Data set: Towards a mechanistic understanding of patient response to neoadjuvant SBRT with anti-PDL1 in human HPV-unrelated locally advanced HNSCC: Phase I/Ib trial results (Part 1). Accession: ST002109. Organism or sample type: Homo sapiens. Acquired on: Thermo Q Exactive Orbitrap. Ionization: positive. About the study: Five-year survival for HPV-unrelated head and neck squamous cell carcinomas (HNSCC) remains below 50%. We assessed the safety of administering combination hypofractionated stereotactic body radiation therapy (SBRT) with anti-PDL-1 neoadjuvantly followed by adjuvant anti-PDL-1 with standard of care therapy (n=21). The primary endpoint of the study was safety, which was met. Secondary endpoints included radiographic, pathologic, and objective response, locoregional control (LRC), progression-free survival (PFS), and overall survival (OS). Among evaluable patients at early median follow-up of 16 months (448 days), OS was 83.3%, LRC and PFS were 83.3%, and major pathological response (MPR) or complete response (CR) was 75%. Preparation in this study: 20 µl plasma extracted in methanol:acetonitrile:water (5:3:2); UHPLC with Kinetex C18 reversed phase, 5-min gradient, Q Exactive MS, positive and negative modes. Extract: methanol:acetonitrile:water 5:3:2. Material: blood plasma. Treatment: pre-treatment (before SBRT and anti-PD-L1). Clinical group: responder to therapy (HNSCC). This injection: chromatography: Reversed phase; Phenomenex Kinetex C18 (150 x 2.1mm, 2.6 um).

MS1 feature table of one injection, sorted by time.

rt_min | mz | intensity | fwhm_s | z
1.80 | 281.195 | 1.4e5 | 2 | -
1.80 | 204.087 | 1.4e5 | 4 | -
1.81 | 155.118 | 3.3e5 | 2 | -
1.81 | 257.149 | 3.2e5 | 2 | -
1.81 | 121.029 | 1.6e5 | 3 | -
1.81 | 171.076 | 1.2e5 | 15 | -
1.81 | 137.060 | 7.5e4 | 5 | -
1.82 | 593.333 | 1.8e5 | 2 | -
1.82 | 595.349 | 1.8e5 | 2 | -
1.82 | 185.165 | 1.7e5 | 3 | -
1.82 | 239.091 | 1.6e5 | 2 | -
1.82 | 211.144 | 1.5e5 | 2 | -
1.82 | 386.274 | 1.3e5 | 2 | -
1.82 | 430.300 | 1.2e5 | 2 | -
1.82 | 362.253 | 1.1e5 | 2 | -
1.82 | 301.118 | 1.1e5 | 2 | -
1.82 | 208.039 | 8.1e4 | 2 | -
1.82 | 591.317 | 7.3e4 | 2 | -
1.82 | 81.521 | 1.3e5 | 4 | -
1.83 | 85.065 | 2.4e5 | 5 | -
1.83 | 109.023 | 1.1e5 | 2 | -
1.83 | 151.035 | 1.0e5 | 2 | -
1.83 | 125.986 | 8.5e4 | 2 | -
1.83 | 90.527 | 9.7e4 | 2 | -
1.84 | 155.107 | 2.7e5 | 4 | -
1.84 | 110.522 | 1.5e5 | 9 | -
1.84 | 301.105 | 1.5e5 | 2 | -
1.84 | 195.101 | 8.8e4 | 2 | -
1.84 | 69.071 | 3.1e5 | 2 | -
1.84 | 109.102 | 3.0e5 | 3 | -
1.84 | 137.096 | 2.7e5 | 3 | -
1.84 | 271.165 | 2.7e5 | 3 | -
1.84 | 219.122 | 2.5e5 | 12 | -
1.84 | 137.132 | 2.3e5 | 4 | -
1.84 | 181.086 | 2.1e5 | 2 | -
1.84 | 223.988 | 2.1e5 | 7 | -
1.84 | 251.185 | 2.0e5 | 3 | -
1.84 | 630.192 | 1.9e5 | 7 | -
1.84 | 125.096 | 1.9e5 | 3 | -
1.84 | 82.639 | 1.6e5 | 3 | -
1.84 | 83.486 | 1.5e5 | 2 | -
1.84 | 102.092 | 1.5e5 | 18 | -
1.84 | 171.101 | 1.5e5 | 4 | -
1.84 | 158.118 | 1.5e5 | 4 | -
1.84 | 193.122 | 1.4e5 | 3 | -
1.84 | 445.861 | 1.4e5 | 5 | -
1.84 | 227.154 | 1.4e5 | 2 | -
1.84 | 103.051 | 1.2e5 | 77 | -
1.84 | 390.111 | 1.2e5 | 5 | -
1.84 | 259.117 | 1.1e5 | 2 | -
1.84 | 125.071 | 1.1e5 | 7 | -
1.84 | 195.993 | 1.1e5 | 2 | -
1.84 | 184.985 | 1.0e5 | 2 | -
1.84 | 702.212 | 1.0e5 | 7 | -
1.84 | 117.091 | 1.0e5 | 2 | -
1.84 | 139.050 | 1.0e5 | 6 | -
1.84 | 240.180 | 9.8e4 | 2 | -
1.84 | 211.133 | 9.5e4 | 8 | -
1.84 | 569.343 | 9.3e4 | 6 | -
1.84 | 199.096 | 9.1e4 | 2 | -
1.84 | 446.120 | 8.9e4 | 3 | -
1.84 | 537.148 | 8.9e4 | 7 | -
1.84 | 264.180 | 8.9e4 | 6 | -
1.84 | 199.180 | 8.6e4 | 8 | -
1.84 | 465.127 | 8.4e4 | 7 | -
1.84 | 185.117 | 7.8e4 | 5 | -
1.85 | 277.102 | 1.7e5 | 4 | -
1.85 | 213.372 | 1.6e5 | 2 | -
1.85 | 216.905 | 1.4e5 | 2 | -
1.85 | 959.268 | 7.5e4 | 3 | -
1.85 | 140.071 | 7.1e4 | 6 | -
1.85 | 371.326 | 1.1e5 | 3 | -
1.85 | 112.076 | 1.0e5 | 5 | -
1.85 | 615.779 | 7.5e4 | 2 | -
1.86 | 328.084 | 3.3e5 | 4 | -
1.86 | 151.112 | 3.1e5 | 2 | -
1.86 | 80.050 | 3.0e5 | 2 | -
1.86 | 330.084 | 2.4e5 | 3 | -
1.86 | 227.128 | 2.0e5 | 4 | -
1.86 | 96.081 | 1.8e5 | 2 | -
1.86 | 328.060 | 1.7e5 | 2 | -
1.86 | 135.080 | 1.6e5 | 2 | -
1.86 | 312.111 | 1.6e5 | 3 | -
1.86 | 82.066 | 1.2e5 | 14 | -
1.86 | 242.011 | 1.2e5 | 3 | -
1.86 | 188.092 | 1.1e5 | 1 | -
1.86 | 135.117 | 1.1e5 | 5 | -
1.86 | 95.061 | 1.1e5 | 6 | -
1.86 | 99.056 | 1.1e5 | 3 | -
1.86 | 225.060 | 1.1e5 | 9 | -
1.86 | 81.071 | 1.1e5 | 5 | -
1.86 | 378.239 | 1.0e5 | 3 | -
1.86 | 100.040 | 9.2e4 | 6 | -
1.86 | 158.081 | 8.5e4 | 6 | -
1.86 | 488.342 | 8.3e4 | 2 | -
1.86 | 119.086 | 8.3e4 | 8 | -
1.86 | 213.148 | 7.6e4 | 4 | -
1.87 | 568.339 | 3.0e5 | 6 | -
1.87 | 190.071 | 2.6e5 | 12 | -
1.87 | 169.122 | 2.5e5 | 2 | -
1.87 | 659.834 | 2.2e5 | 4 | -
1.87 | 186.221 | 2.1e5 | 2 | -
1.87 | 146.060 | 2.1e5 | 5 | -
1.87 | 465.269 | 2.0e5 | 2 | -
1.87 | 315.134 | 1.7e5 | 2 | -
1.87 | 209.117 | 1.7e5 | 5 | -
1.87 | 123.117 | 1.6e5 | 4 | -
1.87 | 133.101 | 1.4e5 | 3 | -
1.87 | 165.091 | 9.6e4 | 7 | -
1.87 | 332.080 | 8.9e4 | 2 | -
1.87 | 156.065 | 8.3e4 | 4 | -
1.87 | 371.110 | 2.2e5 | 2 | -
1.87 | 519.138 | 9.0e4 | 8 | -
1.88 | 124.051 | 8.6e4 | 6 | -
1.88 | 299.149 | 7.4e4 | 3 | -
1.88 | 194.081 | 7.3e4 | 2 | -
1.88 | 302.232 | 1.5e5 | 3 | -
1.88 | 185.059 | 1.4e5 | 3 | -
1.88 | 107.071 | 1.2e5 | 3 | -
1.88 | 104.071 | 7.4e4 | 6 | -
1.88 | 131.053 | 6.8e4 | 6 | -
1.88 | 159.084 | 6.4e4 | 2 | -
1.89 | 208.073 | 3.0e5 | 2 | -
1.89 | 112.018 | 2.9e5 | 5 | -
1.89 | 98.985 | 2.8e5 | 3 | -
1.89 | 199.169 | 1.6e5 | 3 | -
1.89 | 127.112 | 1.4e5 | 6 | -
1.89 | 326.209 | 1.3e5 | 3 | -
1.89 | 90.092 | 1.3e5 | 7 | -
1.89 | 196.017 | 1.3e5 | 12 | -
1.89 | 186.149 | 1.2e5 | 2 | -
1.89 | 201.112 | 1.1e5 | 3 | -
1.89 | 504.308 | 1.0e5 | 4 | -
1.89 | 149.045 | 9.4e4 | 8 | -
1.89 | 507.233 | 8.9e4 | 2 | -
1.89 | 850.467 | 8.8e4 | 2 | -
1.89 | 235.133 | 8.8e4 | 6 | -
1.89 | 115.075 | 7.9e4 | 6 | -
1.89 | 345.227 | 7.8e4 | 2 | -
1.89 | 186.076 | 7.7e4 | 6 | -
1.89 | 151.035 | 7.4e4 | 6 | -
1.89 | 303.180 | 7.4e4 | 3 | -
1.89 | 151.075 | 7.2e4 | 3 | -
1.89 | 656.225 | 6.9e4 | 6 | -
1.89 | 164.067 | 6.4e4 | 3 | -
1.89 | 197.153 | 5.6e4 | 8 | -
1.89 | 229.143 | 2.9e5 | 3 | -
1.89 | 556.173 | 1.5e5 | 8 | 1
1.89 | 482.324 | 1.5e5 | 5 | -
1.89 | 115.087 | 1.5e5 | 3 | -
1.89 | 247.154 | 1.2e5 | 2 | -
1.89 | 287.149 | 1.2e5 | 3 | -
1.89 | 225.112 | 1.1e5 | 2 | -
1.89 | 89.060 | 1.1e5 | 6 | -
1.89 | 358.258 | 9.7e4 | 3 | -
1.89 | 338.232 | 7.9e4 | 2 | -
1.89 | 327.216 | 7.3e4 | 2 | -
1.89 | 122.097 | 7.2e4 | 3 | -
1.89 | 219.174 | 7.0e4 | 2 | -
1.89 | 108.045 | 6.4e4 | 6 | -
1.89 | 500.276 | 5.5e4 | 2 | -
1.89 | 208.039 | 4.9e4 | 3 | -
1.90 | 336.063 | 1.8e5 | 3 | -
1.90 | 83.081 | 1.6e5 | 5 | -
1.90 | 130.159 | 6.6e4 | 7 | -
1.90 | 99.081 | 5.6e4 | 3 | -
1.90 | 102.536 | 8.8e4 | 5 | -
1.90 | 171.138 | 7.3e4 | 6 | -
1.91 | 131.534 | 3.4e5 | 6 | -
1.91 | 523.359 | 2.9e5 | 7 | -
1.91 | 139.112 | 2.0e5 | 3 | -
1.91 | 89.507 | 1.9e5 | 12 | -
1.91 | 156.991 | 1.7e5 | 12 | -
1.91 | 110.522 | 1.4e5 | 2 | -
1.91 | 139.988 | 1.4e5 | 7 | -
1.91 | 69.046 | 1.3e5 | 12 | -
1.91 | 429.152 | 1.2e5 | 2 | -
1.91 | 790.558 | 1.2e5 | 10 | -
1.91 | 582.206 | 1.1e5 | 5 | -
1.91 | 309.227 | 1.1e5 | 3 | -
1.91 | 478.331 | 1.1e5 | 4 | -
1.91 | 380.256 | 1.0e5 | 6 | -
1.91 | 814.686 | 9.9e4 | 9 | -
1.91 | 116.053 | 9.7e4 | 5 | -
1.91 | 147.056 | 9.7e4 | 4 | -
1.91 | 212.164 | 8.0e4 | 2 | -
1.91 | 157.122 | 7.8e4 | 4 | -
1.91 | 230.175 | 7.6e4 | 2 | -
1.91 | 95.086 | 7.3e4 | 5 | -
1.91 | 631.191 | 7.2e4 | 2 | -
1.91 | 332.206 | 6.8e4 | 5 | -
1.91 | 121.101 | 6.8e4 | 4 | -
1.91 | 269.211 | 6.6e4 | 6 | -
1.91 | 240.180 | 6.2e4 | 5 | -
1.91 | 87.045 | 6.1e4 | 4 | -
1.91 | 137.065 | 6.1e4 | 6 | -
1.91 | 125.082 | 5.8e4 | 5 | -
1.91 | 88.113 | 5.6e4 | 8 | -
1.91 | 704.577 | 2.5e5 | 9 | 1
1.91 | 480.344 | 2.3e5 | 4 | 1
1.91 | 140.011 | 2.1e5 | 3 | -
1.91 | 468.308 | 2.0e5 | 4 | -
1.91 | 142.123 | 2.0e5 | 5 | -
1.91 | 129.127 | 2.0e5 | 3 | -
1.91 | 83.050 | 1.9e5 | 1 | -
1.91 | 111.519 | 1.8e5 | 7 | -
1.91 | 132.531 | 1.5e5 | 3 | -
1.91 | 155.047 | 1.3e5 | 2 | -
1.91 | 357.278 | 1.3e5 | 3 | -
1.91 | 98.513 | 1.2e5 | 2 | -
1.91 | 363.216 | 1.2e5 | 2 | -
1.91 | 85.068 | 1.1e5 | 10 | -
1.91 | 184.985 | 1.1e5 | 3 | -
1.91 | 125.000 | 1.1e5 | 8 | -
1.91 | 109.522 | 1.0e5 | 3 | -
1.91 | 689.558 | 1.0e5 | 12 | -
1.91 | 482.360 | 9.9e4 | 7 | -
1.91 | 195.993 | 9.8e4 | 5 | -
1.91 | 149.060 | 9.3e4 | 1 | -
1.91 | 223.133 | 9.2e4 | 3 | -
1.91 | 127.075 | 8.7e4 | 7 | -
1.91 | 83.486 | 8.6e4 | 9 | -
1.91 | 360.274 | 8.0e4 | 2 | -
1.91 | 271.226 | 7.7e4 | 5 | -
1.91 | 195.138 | 7.4e4 | 6 | -
1.91 | 98.061 | 7.2e4 | 3 | -
1.91 | 382.271 | 7.1e4 | 6 | -
1.91 | 181.014 | 7.0e4 | 5 | -
1.91 | 776.606 | 7.0e4 | 11 | -
1.91 | 288.160 | 6.9e4 | 4 | -
1.91 | 174.149 | 6.8e4 | 3 | -
1.91 | 168.065 | 6.4e4 | 6 | -
1.91 | 615.373 | 6.3e4 | 1 | -
1.91 | 213.185 | 6.2e4 | 4 | -
1.91 | 161.096 | 6.0e4 | 3 | -
1.91 | 610.183 | 5.8e4 | 3 | -
1.92 | 415.105 | 2.5e5 | 2 | -
1.92 | 328.248 | 2.5e5 | 2 | -
1.92 | 220.583 | 2.5e5 | 3 | -
1.92 | 417.104 | 1.6e5 | 2 | -
1.92 | 325.164 | 1.5e5 | 2 | -
1.92 | 508.376 | 9.3e4 | 6 | -
1.92 | 298.082 | 8.8e4 | 5 | -
1.92 | 367.193 | 7.8e4 | 2 | -
1.92 | 750.590 | 7.1e4 | 11 | -
1.92 | 124.076 | 5.8e4 | 2 | -
1.92 | 114.063 | 4.6e4 | 4 | -
1.92 | 738.390 | 2.7e5 | 2 | -
1.92 | 405.149 | 1.1e5 | 2 | -
1.93 | 775.602 | 3.2e5 | 12 | -
1.93 | 570.355 | 1.1e5 | 3 | -
1.93 | 307.201 | 8.5e4 | 1 | -
1.93 | 884.548 | 6.5e4 | 1 | -
1.93 | 757.620 | 6.5e4 | 8 | -
1.93 | 707.540 | 6.1e4 | 8 | -
1.93 | 469.312 | 6.0e4 | 3 | -
1.93 | 128.042 | 5.6e4 | 3 | -
1.94 | 788.610 | 3.3e5 | 12 | -
1.94 | 542.323 | 2.8e5 | 4 | 1
1.94 | 733.556 | 2.7e5 | 11 | -
1.94 | 510.355 | 2.3e5 | 8 | 1
1.94 | 155.107 | 2.1e5 | 3 | -
1.94 | 811.667 | 1.5e5 | 9 | 1
1.94 | 226.216 | 1.0e5 | 3 | -
1.94 | 763.593 | 9.0e4 | 11 | -
1.94 | 722.559 | 5.1e4 | 6 | -
1.94 | 832.583 | 4.9e4 | 9 | -
1.94 | 756.553 | 3.2e5 | 12 | -
1.94 | 340.248 | 2.1e5 | 2 | 1
1.94 | 81.045 | 1.9e5 | 8 | -
1.94 | 785.651 | 1.7e5 | 10 | 1
1.94 | 813.683 | 1.6e5 | 9 | -
1.94 | 105.043 | 1.4e5 | 11 | -
1.94 | 480.308 | 1.4e5 | 4 | -
1.94 | 200.164 | 8.1e4 | 3 | -
1.94 | 117.066 | 8.0e4 | 8 | -
1.94 | 508.340 | 7.8e4 | 3 | -
1.94 | 181.122 | 7.7e4 | 7 | -
1.94 | 816.573 | 6.1e4 | 4 | -
1.94 | 85.029 | 5.8e4 | 3 | -
1.94 | 717.589 | 5.1e4 | 7 | -
1.94 | 347.206 | 4.9e4 | 2 | -
1.94 | 281.051 | 4.6e4 | 4 | -
1.94 | 224.067 | 4.2e4 | 5 | -
1.94 | 129.066 | 4.1e4 | 2 | -
1.95 | 144.982 | 3.1e5 | 16 | -
1.95 | 244.190 | 2.9e5 | 2 | -
1.95 | 171.149 | 2.8e5 | 5 | -
1.95 | 296.146 | 1.2e5 | 5 | -
1.95 | 347.221 | 1.2e5 | 2 | -
1.95 | 706.537 | 1.1e5 | 11 | -
1.95 | 558.290 | 1.0e5 | 2 | -
1.95 | 317.660 | 8.0e4 | 3 | -
1.95 | 731.605 | 7.6e4 | 8 | -
1.95 | 791.560 | 7.5e4 | 5 | -
1.95 | 330.263 | 7.4e4 | 2 | -
1.95 | 199.133 | 6.5e4 | 4 | -
1.95 | 113.035 | 5.2e4 | 6 | -
1.95 | 159.084 | 5.0e4 | 4 | -
1.95 | 112.051 | 3.6e4 | 4 | -
1.95 | 120.081 | 3.5e4 | 3 | -
1.95 | 146.980 | 1.5e5 | 12 | -
1.95 | 392.228 | 8.5e4 | 2 | -
1.95 | 541.225 | 6.3e4 | 2 | -
1.95 | 70.066 | 6.0e4 | 2 | -
1.95 | 375.201 | 5.8e4 | 1 | -
1.95 | 255.159 | 4.9e4 | 4 | -
1.95 | 182.081 | 3.7e4 | 4 | -
1.95 | 81.018 | 3.2e4 | 5 | -
1.96 | 239.118 | 2.8e5 | 3 | 1
1.96 | 457.183 | 2.0e5 | 2 | -
1.96 | 914.559 | 1.1e5 | 2 | 1
1.96 | 255.206 | 9.1e4 | 3 | -
1.96 | 177.091 | 8.8e4 | 3 | -
1.96 | 534.295 | 8.0e4 | 6 | -
1.96 | 936.539 | 6.5e4 | 2 | -
1.96 | 519.243 | 6.4e4 | 2 | -
1.96 | 754.536 | 4.0e4 | 6 | -
1.96 | 154.123 | 3.9e4 | 4 | -
1.96 | 275.149 | 9.2e4 | 2 | -
1.97 | 264.268 | 2.3e5 | 2 | -
1.97 | 181.086 | 1.2e5 | 2 | -
1.97 | 129.091 | 1.1e5 | 3 | -
1.97 | 769.554 | 4.2e4 | 9 | -
1.97 | 223.096 | 1.6e5 | 2 | -
1.97 | 275.185 | 1.4e5 | 2 | -
1.97 | 240.232 | 1.4e5 | 4 | -
1.97 | 302.214 | 1.3e5 | 2 | -
1.97 | 386.289 | 7.8e4 | 3 | -
1.97 | 227.200 | 7.5e4 | 4 | -
1.97 | 740.521 | 2.8e4 | 6 | -
1.98 | 773.587 | 2.7e5 | 12 | -
1.98 | 193.122 | 9.6e4 | 2 | -
1.98 | 730.537 | 9.5e4 | 8 | -
1.99 | 736.575 | 9.5e4 | 11 | -
1.99 | 214.180 | 8.9e4 | 2 | -
1.99 | 227.164 | 7.9e4 | 3 | -
1.99 | 768.551 | 7.3e4 | 14 | -
1.99 | 343.285 | 6.8e4 | 4 | -
1.99 | 133.101 | 5.8e4 | 5 | -
1.99 | 203.091 | 5.1e4 | 3 | -
1.99 | 594.311 | 4.7e4 | 2 | -
1.99 | 281.247 | 4.5e4 | 3 | -
1.99 | 105.111 | 4.2e4 | 4 | -
1.99 | 122.097 | 3.9e4 | 4 | -
1.99 | 130.533 | 3.9e4 | 2 | -
1.99 | 412.305 | 3.6e4 | 3 | -
1.99 | 99.081 | 3.3e4 | 5 | -
1.99 | 183.149 | 2.3e4 | 2 | -
1.99 | 502.292 | 1.8e5 | 4 | -
1.99 | 156.138 | 1.5e5 | 3 | -
1.99 | 277.128 | 1.1e5 | 3 | -
1.99 | 322.186 | 7.3e4 | 2 | -
1.99 | 217.122 | 4.8e4 | 2 | -
1.99 | 157.050 | 4.2e4 | 2 | -
1.99 | 185.117 | 4.0e4 | 3 | -
1.99 | 742.536 | 3.3e4 | 5 | -
1.99 | 166.026 | 3.1e4 | 4 | -
2.00 | 494.296 | 1.3e5 | 2 | -
2.00 | 331.247 | 1.9e5 | 3 | 1
2.00 | 757.556 | 1.6e5 | 13 | -
2.00 | 356.279 | 1.3e5 | 2 | 1
2.00 | 583.254 | 9.7e4 | 2 | -
2.00 | 813.619 | 6.2e4 | 8 | -
2.00 | 585.230 | 6.1e4 | 2 | -
2.00 | 478.328 | 6.1e4 | 4 | -
2.00 | 572.371 | 5.2e4 | 4 | -
2.00 | 204.087 | 4.5e4 | 3 | -
2.00 | 242.284 | 4.1e4 | 2 | -
2.00 | 834.594 | 3.7e4 | 7 | -
2.00 | 815.692 | 3.4e4 | 4 | -
2.00 | 225.148 | 3.3e4 | 4 | -
2.00 | 790.618 | 3.1e4 | 3 | -
2.00 | 752.557 | 2.6e4 | 8 | -
2.00 | 775.566 | 2.4e4 | 4 | -
2.00 | 766.537 | 2.3e4 | 2 | -
2.01 | 313.237 | 2.9e5 | 2 | 1
2.01 | 403.232 | 2.9e5 | 2 | -
2.01 | 420.259 | 2.4e5 | 2 | -
2.01 | 766.573 | 1.6e5 | 11 | 1
2.01 | 295.226 | 1.4e5 | 3 | 1
2.01 | 257.174 | 1.2e5 | 4 | -
2.01 | 163.112 | 8.0e4 | 2 | -
2.01 | 385.221 | 6.0e4 | 2 | -
2.01 | 136.076 | 5.2e4 | 5 | -
2.01 | 503.295 | 5.0e4 | 2 | -
2.01 | 342.779 | 4.9e4 | 5 | -
2.01 | 199.169 | 4.3e4 | 4 | -
2.01 | 155.143 | 3.7e4 | 3 | -
2.01 | 459.258 | 3.4e4 | 1 | -
2.01 | 197.165 | 3.3e4 | 5 | -
2.01 | 353.230 | 3.3e4 | 1 | -
2.01 | 190.050 | 2.7e4 | 3 | -
2.01 | 223.109 | 2.6e4 | 2 | -
2.01 | 817.576 | 2.4e4 | 5 | -
2.01 | 492.316 | 2.4e5 | 2 | 1
2.01 | 469.240 | 2.4e5 | 2 | 1
2.01 | 230.248 | 2.1e5 | 2 | -
2.01 | 429.248 | 1.3e5 | 2 | -
2.01 | 254.247 | 1.2e5 | 4 | -
